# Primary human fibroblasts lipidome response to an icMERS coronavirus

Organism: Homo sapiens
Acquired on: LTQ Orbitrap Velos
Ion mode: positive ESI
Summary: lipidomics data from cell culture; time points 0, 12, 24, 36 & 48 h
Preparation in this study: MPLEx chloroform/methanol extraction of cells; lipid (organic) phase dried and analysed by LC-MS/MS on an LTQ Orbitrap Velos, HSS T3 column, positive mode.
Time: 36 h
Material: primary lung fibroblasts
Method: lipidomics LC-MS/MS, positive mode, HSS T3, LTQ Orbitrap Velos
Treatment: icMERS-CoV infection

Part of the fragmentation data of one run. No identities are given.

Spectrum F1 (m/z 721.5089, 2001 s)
184.017|875; 295.356|161; 467.795|279; 484.365|184; 514.855|251; 546.467|196; 578.371|178; 607.078|314;
617.450|208; 623.504|215; 636.320|533; 637.622|200; 658.964|174; 663.648|321; 685.174|243; 703.963|1000;
704.736|229; 713.234|282

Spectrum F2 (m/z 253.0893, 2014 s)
59.041|86; 83.047|128; 120.960|87; 122.051|62; 129.052|52; 139.061|94; 143.106|138; 151.094|51;
193.133|131; 195.043|246; 197.145|55; 198.164|60; 207.221|196; 210.098|49; 211.007|369; 217.226|187;
225.144|224; 235.221|1000

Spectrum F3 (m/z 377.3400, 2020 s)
123.084|84; 137.032|89; 149.018|117; 151.064|154; 177.206|103; 189.047|100; 195.203|131; 237.168|115;
288.154|112; 291.841|144; 293.008|189; 305.376|96; 316.867|111; 319.251|160; 320.342|168; 321.295|115;
359.350|1000; 360.339|227

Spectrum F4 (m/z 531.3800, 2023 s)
206.942|83; 325.328|76; 363.446|90; 377.331|71; 388.134|94; 411.272|98; 446.511|189; 450.429|74;
471.462|217; 472.380|96; 473.273|117; 474.385|125; 475.391|493; 486.499|177; 495.427|78; 496.426|80;
513.454|1000; 514.626|87

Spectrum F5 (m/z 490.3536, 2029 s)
151.135|48; 163.096|28; 195.169|24; 329.299|188; 364.366|32; 378.241|80; 395.362|36; 405.135|53;
431.350|29; 439.534|24; 444.684|25; 445.487|55; 454.763|111; 455.469|280; 460.110|32; 472.348|406;
473.338|1000; 481.911|159

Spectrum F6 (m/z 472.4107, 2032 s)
195.126|143; 353.409|170; 368.037|88; 386.402|178; 387.426|150; 395.418|98; 411.829|119; 413.470|210;
414.373|194; 415.343|166; 416.501|137; 417.333|679; 425.332|144; 437.290|225; 440.377|104; 444.441|83;
454.397|617; 455.495|1000

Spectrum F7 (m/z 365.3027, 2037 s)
95.086|51; 97.102|31; 109.101|35; 123.117|61; 128.954|26; 137.097|27; 137.132|33; 151.148|26;
185.133|22; 203.053|45; 248.896|20; 256.773|24; 277.734|23; 307.273|24; 307.300|23; 347.334|28;
365.305|1000

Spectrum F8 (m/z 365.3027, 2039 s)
110.975|71; 125.098|51; 137.056|66; 165.138|136; 193.162|73; 197.163|60; 267.169|67; 277.280|86;
305.305|151; 312.944|60; 315.375|67; 319.392|83; 321.353|56; 329.328|330; 333.339|93; 344.321|78;
347.407|1000; 348.395|52

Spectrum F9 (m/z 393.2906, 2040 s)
109.070|91; 113.098|132; 114.123|69; 148.972|257; 149.941|211; 150.996|143; 167.108|78; 193.188|66;
239.135|65; 249.253|58; 280.146|305; 281.119|343; 317.381|56; 333.361|88; 347.320|53; 349.041|73;
375.364|1000; 376.396|397

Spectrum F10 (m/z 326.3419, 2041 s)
89.027|56; 111.130|81; 133.009|138; 175.018|44; 177.173|84; 239.733|49; 241.990|47; 251.036|1000;
265.203|65; 267.274|254; 270.925|91; 281.338|199; 283.336|66; 284.041|46; 299.341|48; 309.362|525;
310.265|74; 319.223|48

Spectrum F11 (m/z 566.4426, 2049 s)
279.076|20; 369.376|1000; 431.162|22; 438.010|29; 479.437|30; 480.585|26; 481.284|25; 496.600|56;
506.414|49; 508.480|53; 511.414|25; 521.626|43; 522.465|35; 530.233|34; 531.552|34; 533.196|28;
548.363|342; 549.577|205

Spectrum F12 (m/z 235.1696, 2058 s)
107.133|48; 109.064|47; 114.007|45; 118.149|1000; 119.071|47; 125.096|47; 132.101|45; 137.122|71;
138.816|30; 150.092|63; 151.146|45; 165.177|112; 175.121|222; 179.164|212; 193.212|226; 208.195|69;
217.188|474; 218.168|80

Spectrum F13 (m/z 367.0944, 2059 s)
109.073|63; 111.078|102; 123.074|101; 137.078|84; 151.138|81; 163.189|58; 225.188|94; 241.139|64;
293.272|51; 297.298|59; 307.065|57; 308.338|77; 309.211|667; 321.354|53; 340.105|202; 348.678|195;
349.358|1000; 350.395|47

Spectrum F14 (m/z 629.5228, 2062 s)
363.275|15; 431.337|177; 461.335|25; 475.400|78; 487.400|25; 500.407|8; 517.398|341; 543.462|70;
556.470|7; 557.477|10; 614.500|17; 629.523|1000

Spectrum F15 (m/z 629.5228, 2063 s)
364.419|40; 431.419|222; 461.430|53; 475.512|64; 487.492|80; 517.489|1000; 543.565|161; 599.637|20

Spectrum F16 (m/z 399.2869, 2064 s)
111.044|95; 137.098|48; 143.010|78; 199.073|459; 205.954|59; 242.261|59; 296.294|162; 299.166|113;
353.361|176; 354.196|73; 381.316|180; 393.996|64; 399.289|1000

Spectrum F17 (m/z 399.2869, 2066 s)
128.964|29; 149.099|27; 199.090|183; 255.236|88; 267.188|31; 269.069|47; 271.329|37; 273.252|101;
297.365|42; 299.160|1000; 300.041|34; 311.276|37; 325.196|36; 339.250|86; 357.927|33; 363.352|42;
381.335|467; 382.408|50

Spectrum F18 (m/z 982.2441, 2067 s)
233.258|40; 340.048|161; 341.126|76; 509.258|35; 536.108|32; 539.440|68; 595.505|39; 607.173|33;
608.304|1000; 626.269|782; 626.924|31; 629.346|36; 772.577|62; 791.613|69; 885.695|50; 938.860|60;
965.362|65; 973.369|102

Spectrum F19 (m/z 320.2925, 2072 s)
89.077|232; 109.021|144; 133.947|90; 151.073|154; 152.202|229; 190.129|215; 195.097|191; 196.926|96;
231.052|79; 252.093|128; 260.095|138; 261.190|77; 277.211|266; 279.130|84; 281.842|109; 283.904|96;
302.180|1000; 303.082|359

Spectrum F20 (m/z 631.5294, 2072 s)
364.279|13; 431.337|36; 432.340|79; 433.343|51; 462.341|12; 475.399|32; 476.403|89; 477.407|36;
488.399|10; 517.398|25; 518.401|170; 519.404|164; 544.466|36; 545.469|36; 558.480|14; 615.500|11;
616.505|13; 631.530|1000

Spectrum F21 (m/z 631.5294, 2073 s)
364.324|36; 365.374|37; 431.366|90; 432.374|200; 433.391|160; 462.406|42; 475.466|51; 476.481|133;
477.512|61; 488.458|85; 489.484|54; 517.409|184; 518.471|909; 519.461|1000; 520.580|29; 543.605|30;
544.517|135; 545.575|156

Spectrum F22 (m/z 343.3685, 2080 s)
153.193|98; 169.167|139; 180.173|118; 185.142|91; 211.135|165; 217.230|215; 243.134|328; 247.167|310;
255.218|231; 259.267|164; 259.869|113; 261.000|137; 282.327|115; 297.357|218; 299.048|86; 302.200|71;
308.191|119; 325.281|1000

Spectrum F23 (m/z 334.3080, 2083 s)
137.108|120; 142.982|47; 161.153|31; 203.187|364; 205.180|121; 220.088|148; 221.233|199; 231.287|59;
253.185|285; 258.026|49; 274.105|324; 276.067|197; 316.304|1000; 317.160|187

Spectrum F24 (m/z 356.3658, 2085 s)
115.057|42; 151.138|93; 189.085|37; 213.214|58; 223.269|27; 245.174|33; 255.281|65; 271.188|47;
286.196|32; 291.353|42; 299.256|36; 301.211|166; 311.302|56; 312.371|1000; 313.165|36; 315.182|65;
329.359|59; 339.381|509

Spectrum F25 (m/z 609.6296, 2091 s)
221.140|29; 281.019|42; 298.278|23; 299.273|22; 312.335|1000; 355.103|418; 371.229|26; 549.740|21;
551.354|50; 553.438|103; 554.337|43; 564.617|22; 565.354|30; 577.490|30; 591.665|124; 592.586|113

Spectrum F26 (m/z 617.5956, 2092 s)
320.385|1000; 448.030|48; 471.781|24; 511.687|44; 524.799|29; 532.101|41; 533.406|38; 535.311|32;
541.656|28; 545.547|31; 555.270|28; 557.331|74; 559.577|65; 572.706|62; 582.706|45; 599.552|243;
600.527|94; 601.499|65

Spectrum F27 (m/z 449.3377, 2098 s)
165.131|40; 197.226|76; 205.253|68; 235.209|40; 239.214|47; 271.217|40; 289.309|45; 305.259|65;
375.438|74; 386.919|38; 389.447|203; 391.476|164; 406.384|109; 413.457|142; 421.345|69; 431.434|1000;
432.214|92; 433.184|88

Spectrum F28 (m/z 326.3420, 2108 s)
164.921|9; 224.978|7; 266.006|8; 266.989|25; 326.342|1000

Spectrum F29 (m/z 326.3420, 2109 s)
111.067|77; 137.086|52; 174.989|124; 206.194|70; 240.290|94; 241.161|50; 248.266|92; 250.961|1000;
267.138|242; 268.324|52; 270.314|95; 279.249|46; 280.209|59; 284.338|224; 285.182|44; 298.320|151;
309.235|275; 316.746|48

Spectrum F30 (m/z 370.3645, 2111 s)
81.103|28; 95.087|63; 109.021|21; 123.161|27; 149.105|22; 249.089|22; 265.263|34; 281.076|23;
310.289|69; 311.343|25; 313.244|30; 324.388|20; 327.224|21; 328.711|49; 335.342|253; 352.405|1000;
353.371|253; 355.193|74

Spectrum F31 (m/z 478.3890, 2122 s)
123.080|81; 300.317|864; 336.409|71; 338.000|85; 347.229|109; 361.389|75; 387.438|70; 394.341|115;
415.353|102; 419.286|72; 420.404|165; 421.168|97; 423.386|106; 434.280|94; 443.492|124; 460.509|1000;
461.555|680; 462.351|109

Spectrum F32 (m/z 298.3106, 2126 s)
58.955|52; 97.059|158; 139.061|121; 151.190|63; 158.163|53; 193.170|61; 213.072|63; 220.141|190;
237.000|44; 240.245|173; 241.052|69; 253.256|156; 255.290|70; 257.138|46; 263.248|61; 280.282|1000;
281.225|254; 282.155|60

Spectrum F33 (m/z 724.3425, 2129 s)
364.299|465; 600.690|723; 623.389|265; 625.639|607; 635.528|348; 640.457|332; 647.575|270; 649.550|308;
653.686|579; 662.662|453; 664.419|387; 665.472|581; 666.401|1000; 667.235|416; 677.400|377; 705.548|669;
706.417|286; 716.375|346

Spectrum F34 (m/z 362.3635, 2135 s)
133.027|100; 137.950|97; 207.190|79; 250.298|338; 252.225|88; 270.322|96; 272.228|70; 275.273|166;
302.369|81; 303.091|121; 307.128|163; 317.127|78; 319.354|133; 320.193|176; 326.670|91; 334.293|75;
344.415|586; 345.302|1000

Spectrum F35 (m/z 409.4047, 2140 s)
94.980|54; 109.144|60; 111.039|79; 123.071|147; 125.055|109; 139.022|61; 151.151|187; 179.200|111;
193.242|100; 207.156|75; 233.228|52; 251.261|55; 267.327|57; 297.352|60; 349.381|85; 353.406|79;
391.437|1000; 392.357|91

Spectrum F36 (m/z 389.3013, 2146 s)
111.001|36; 132.132|28; 200.143|31; 203.249|32; 207.237|38; 247.262|24; 261.305|31; 295.232|33;
301.311|56; 304.991|89; 315.028|35; 329.141|70; 333.321|40; 346.120|30; 354.338|46; 371.327|357;
372.356|227; 389.300|1000

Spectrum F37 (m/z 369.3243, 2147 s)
96.098|15; 112.076|46; 121.972|16; 186.789|16; 196.066|15; 230.737|16; 251.110|18; 301.682|17;
316.220|17; 324.326|31; 327.077|57; 349.837|18; 351.345|246; 369.324|1000

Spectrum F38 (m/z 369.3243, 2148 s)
97.113|24; 111.038|23; 123.053|24; 189.109|29; 229.205|26; 243.135|40; 252.207|21; 281.317|22;
309.273|45; 327.202|82; 333.367|42; 351.354|1000; 352.324|52

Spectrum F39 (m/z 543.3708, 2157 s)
269.134|102; 371.663|62; 459.441|64; 467.667|64; 480.776|109; 483.465|151; 485.440|121; 486.559|78;
487.381|79; 495.444|69; 496.441|121; 501.609|62; 507.212|61; 508.507|286; 515.128|60; 525.513|792;
526.463|1000; 534.588|123

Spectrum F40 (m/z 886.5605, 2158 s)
422.327|278; 485.309|1000; 503.408|212; 509.508|930; 548.446|197; 626.406|483; 703.934|333; 759.684|196;
799.787|438; 802.262|184; 806.807|191; 809.621|322; 824.603|397; 827.789|676; 828.793|265; 851.287|236;
868.812|568; 869.659|181

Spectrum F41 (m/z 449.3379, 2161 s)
123.064|47; 179.122|45; 230.127|60; 325.279|53; 337.366|71; 339.329|59; 349.215|45; 389.351|244;
391.441|194; 393.406|68; 404.324|148; 405.097|60; 407.466|75; 413.295|114; 421.480|83; 431.495|1000;
432.406|255; 433.335|94

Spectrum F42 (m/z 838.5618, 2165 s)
184.039|33; 295.068|35; 463.380|59; 653.657|204; 655.713|30; 661.320|35; 691.612|40; 739.425|29;
754.167|31; 761.535|76; 779.039|85; 779.695|1000; 780.695|51; 781.430|35; 802.163|32; 804.717|178;
820.655|480; 821.795|35

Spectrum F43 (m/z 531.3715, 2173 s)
273.285|234; 276.220|308; 314.877|384; 371.397|271; 439.676|252; 446.238|839; 447.130|675; 457.531|330;
470.735|290; 471.491|815; 473.492|892; 487.714|408; 489.553|266; 495.325|362; 496.556|1000; 503.443|282;
512.550|746; 514.521|480

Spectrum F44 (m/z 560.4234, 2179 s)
442.419|156; 473.365|1000; 475.370|163; 482.466|131; 491.776|138; 500.594|338; 501.457|639; 502.425|148;
514.919|179; 515.673|800; 517.588|234; 525.521|190; 538.459|115; 541.657|481; 542.759|821; 543.577|747;
550.781|124; 551.516|137

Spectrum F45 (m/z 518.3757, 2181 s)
305.129|20; 361.193|660; 417.256|1000; 473.318|495

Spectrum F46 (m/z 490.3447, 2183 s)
141.061|83; 193.190|54; 206.204|66; 249.177|59; 371.452|105; 372.348|88; 405.343|158; 406.064|53;
414.156|58; 427.697|54; 430.433|142; 432.375|77; 434.421|117; 446.668|113; 447.872|152; 448.676|78;
455.348|120; 473.396|1000

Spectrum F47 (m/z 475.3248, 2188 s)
306.134|33; 307.137|51; 361.194|96; 362.196|700; 363.199|1000; 418.259|257; 419.262|842; 475.324|239

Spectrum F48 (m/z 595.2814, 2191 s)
239.180|282; 322.024|214; 446.379|21; 535.393|49; 537.478|27; 577.072|105; 578.228|1000

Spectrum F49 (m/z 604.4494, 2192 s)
130.080|42; 132.017|1000; 351.365|35; 417.462|41; 423.483|39; 453.437|39; 473.406|164; 492.389|39;
519.278|64; 541.468|54; 544.467|36; 545.586|42; 560.510|71; 569.585|81; 585.770|57; 586.578|132;
587.362|284; 595.309|98

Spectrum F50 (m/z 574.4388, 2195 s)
397.251|652; 462.522|303; 472.738|849; 473.443|595; 489.161|474; 490.323|296; 510.399|289; 511.550|848;
512.273|357; 514.224|277; 515.169|376; 516.482|655; 529.342|961; 538.501|439; 543.588|371; 556.493|1000;
557.608|957; 563.510|460

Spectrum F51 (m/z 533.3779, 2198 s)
211.177|46; 365.272|30; 371.320|47; 385.368|38; 407.368|37; 432.468|59; 445.416|29; 446.226|47;
448.346|63; 449.121|37; 473.441|1000; 474.418|216; 475.219|62; 477.308|66; 497.657|30; 515.452|389;
516.351|127; 525.163|99

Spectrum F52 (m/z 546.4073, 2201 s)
264.205|83; 283.087|53; 340.339|63; 428.802|57; 461.530|88; 473.468|630; 483.305|54; 488.469|66;
489.329|74; 490.361|117; 501.484|55; 502.784|41; 503.527|49; 512.546|42; 528.455|320; 529.468|1000;
530.500|42; 538.527|43

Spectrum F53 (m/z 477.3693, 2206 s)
102.084|48; 123.117|52; 151.188|122; 189.156|54; 313.284|48; 321.262|53; 337.331|48; 392.210|53;
417.217|136; 419.332|69; 420.421|81; 421.432|131; 431.655|53; 441.491|176; 449.376|39; 459.506|1000;
460.422|282; 469.323|73

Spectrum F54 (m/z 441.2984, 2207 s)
123.090|101; 157.114|119; 267.287|106; 269.167|177; 307.083|120; 315.274|760; 316.309|144; 353.354|103;
356.128|227; 357.206|472; 364.431|109; 381.199|465; 382.075|115; 389.269|123; 398.390|110; 399.398|212;
423.369|1000; 424.397|684

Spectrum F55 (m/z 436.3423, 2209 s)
151.062|21; 391.293|1000; 418.349|122; 419.362|423

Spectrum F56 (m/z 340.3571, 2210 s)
87.964|111; 95.093|98; 125.077|81; 130.100|55; 167.185|119; 178.191|94; 214.236|103; 241.254|300;
270.241|81; 280.189|60; 281.180|138; 295.167|118; 296.334|289; 304.338|218; 321.294|94; 322.390|1000;
323.665|338; 325.081|170

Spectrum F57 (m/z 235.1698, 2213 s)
113.041|25; 118.150|1000; 132.159|23; 135.025|82; 136.160|21; 151.138|63; 159.139|62; 177.180|23;
179.142|169; 189.120|36; 193.154|89; 218.104|23

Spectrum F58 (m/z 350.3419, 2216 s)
97.099|10; 164.012|8; 168.137|18; 195.128|13; 247.107|20; 252.168|9; 258.216|11; 264.952|11;
266.168|13; 272.188|9; 286.966|16; 294.296|18; 306.302|26; 314.261|28; 325.386|19; 332.318|107;
333.216|41; 350.340|1000

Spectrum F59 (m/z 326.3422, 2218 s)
125.165|58; 132.107|109; 151.085|55; 172.218|55; 175.109|66; 193.240|53; 201.066|65; 212.091|75;
214.152|51; 226.161|93; 251.032|1000; 265.105|96; 266.068|190; 267.311|171; 299.288|53; 308.243|898;
309.156|330; 317.144|83

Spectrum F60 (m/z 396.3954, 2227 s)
150.178|52; 191.178|92; 225.110|78; 229.145|71; 267.296|61; 284.270|127; 304.107|60; 310.945|102;
336.320|61; 339.115|172; 341.415|87; 350.402|157; 352.313|59; 353.130|63; 354.416|85; 361.416|76;
378.429|1000; 379.299|513

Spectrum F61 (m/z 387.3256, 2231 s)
149.140|38; 173.124|82; 195.212|34; 201.107|1000; 202.104|81; 203.244|40; 207.237|37; 261.204|43;
264.272|32; 310.377|78; 313.069|32; 327.312|57; 329.357|60; 343.308|40; 351.413|81; 352.432|57;
368.707|31; 370.404|296

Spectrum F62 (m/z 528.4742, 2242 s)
267.231|386; 353.346|150; 383.329|227; 393.328|212; 441.395|157; 443.675|465; 447.406|378; 449.256|167;
467.831|586; 468.473|314; 471.385|174; 473.492|184; 499.195|155; 509.897|417; 510.654|971; 511.402|1000;
512.660|179; 520.235|915

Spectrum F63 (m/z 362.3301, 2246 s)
136.043|305; 142.109|133; 149.135|341; 175.164|475; 176.136|871; 177.125|309; 181.008|122; 209.061|122;
221.745|464; 232.292|365; 243.206|200; 250.281|140; 301.228|117; 305.264|397; 318.330|271; 324.386|143;
326.365|256; 345.282|1000

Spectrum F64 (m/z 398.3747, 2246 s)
100.076|509; 109.991|475; 111.044|806; 113.050|435; 128.071|1000; 128.953|598; 143.863|480; 153.037|447;
195.824|458; 221.905|465; 267.855|491; 352.360|701; 380.392|646

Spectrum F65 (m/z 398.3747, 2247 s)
86.064|145; 109.032|101; 128.099|416; 199.174|78; 204.175|107; 272.289|86; 299.183|956; 309.302|112;
310.974|114; 312.962|104; 314.233|136; 325.339|91; 342.413|199; 352.425|548; 370.439|143; 380.447|1000;
381.426|661; 382.928|76

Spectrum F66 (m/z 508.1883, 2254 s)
237.056|230; 354.404|78; 459.179|1000; 489.697|51; 490.449|307; 491.450|95

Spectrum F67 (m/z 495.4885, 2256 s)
155.078|52; 211.150|94; 308.185|68; 341.420|52; 360.407|59; 383.319|56; 411.236|67; 429.699|53;
434.707|49; 435.446|135; 437.491|67; 439.277|372; 440.424|172; 453.478|56; 459.386|73; 477.452|1000;
478.537|477; 495.484|354

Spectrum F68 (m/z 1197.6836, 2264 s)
336.041|111; 884.717|487; 1179.766|1000

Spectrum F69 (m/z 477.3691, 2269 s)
102.133|139; 323.349|86; 354.910|67; 379.463|75; 389.207|71; 401.433|91; 417.427|72; 419.447|226;
421.490|100; 432.396|98; 433.437|88; 435.499|104; 441.769|96; 458.817|66; 459.503|1000; 460.475|421;
461.316|114; 462.522|70

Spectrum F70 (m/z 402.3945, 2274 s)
97.096|64; 109.102|86; 111.078|60; 113.098|60; 115.012|1000; 127.143|83; 175.102|64; 205.263|63;
247.096|149; 248.001|70; 255.093|70; 283.323|459; 284.316|114; 344.134|63; 361.002|78; 366.315|74;
384.351|350; 385.330|712

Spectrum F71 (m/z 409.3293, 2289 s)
109.132|71; 123.092|81; 125.021|60; 151.089|143; 165.150|72; 181.140|56; 271.281|54; 297.250|66;
321.357|47; 325.325|49; 335.369|70; 343.416|99; 349.206|154; 353.393|84; 363.366|81; 364.367|48;
391.347|1000; 392.362|116

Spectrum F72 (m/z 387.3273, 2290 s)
173.105|55; 201.086|541; 202.201|29; 219.079|71; 369.359|1000; 370.276|38

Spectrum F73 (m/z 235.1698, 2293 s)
112.990|20; 118.025|1000; 123.089|21; 132.067|30; 133.110|80; 135.039|62; 149.039|32; 150.059|25;
151.109|31; 165.101|69; 176.008|27; 177.215|85; 179.086|149; 189.137|77; 192.165|35; 193.013|143;
217.228|247

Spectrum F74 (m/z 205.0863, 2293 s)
97.025|238; 112.870|252; 135.117|354; 160.168|269; 162.929|673; 164.920|601; 174.937|265; 177.090|256;
187.925|1000
